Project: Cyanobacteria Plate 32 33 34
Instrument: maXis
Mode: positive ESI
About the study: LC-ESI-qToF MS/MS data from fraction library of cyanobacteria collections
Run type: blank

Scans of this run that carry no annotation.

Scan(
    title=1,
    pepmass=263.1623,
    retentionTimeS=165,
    mz=[185.1150, 182.1054, 186.1182, 154.0734, 219.0892, 145.0161, 235.0634, 193.0791, 171.0104, 189.0194, 236.0599, 191.0338, 187.1197, 128.0586, 184.0982, 183.1087, 181.0409, 209.0472],
    intensity=[999, 554, 185, 130, 101, 91, 88, 87, 81, 79, 77, 72, 62, 57, 57, 57, 56, 52]
)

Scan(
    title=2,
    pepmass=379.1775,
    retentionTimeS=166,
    mz=[235.0626, 217.0517, 379.1748, 191.0353, 173.0264, 185.1135, 171.0086, 236.0685, 132.9561, 189.0215, 335.1484, 233.0653, 128.9994, 160.9697, 147.0078, 116.9648, 182.1028, 100.9703, 334.1467, 218.0526, 215.0547, 205.0129, 186.1215, 235.1021, 176.9914],
    intensity=[999, 427, 403, 337, 220, 205, 133, 121, 109, 107, 94, 89, 85, 85, 79, 78, 76, 73, 64, 62, 58, 56, 54, 54, 50]
)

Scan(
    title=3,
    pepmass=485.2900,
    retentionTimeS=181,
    mz=[430.2946, 412.2855, 466.3187, 337.2527, 448.3033, 413.2791, 319.2400, 467.3194, 470.2834, 338.2532, 227.1448, 431.2995, 158.0820, 449.3101, 485.2926, 209.1298, 199.1522, 468.3280, 320.2442, 471.2868, 412.3601, 211.1487, 213.1646, 414.2903, 237.1588, 229.1590, 223.1545, 241.1523],
    intensity=[999, 971, 817, 586, 532, 443, 425, 285, 250, 224, 221, 183, 151, 142, 142, 120, 116, 112, 104, 99, 97, 93, 92, 89, 89, 87, 85, 80]
)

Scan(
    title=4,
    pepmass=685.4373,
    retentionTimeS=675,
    mz=[685.4370, 665.4534],
    intensity=[999, 18]
)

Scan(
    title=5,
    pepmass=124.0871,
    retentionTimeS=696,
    mz=[124.0882, 107.0603],
    intensity=[999, 48]
)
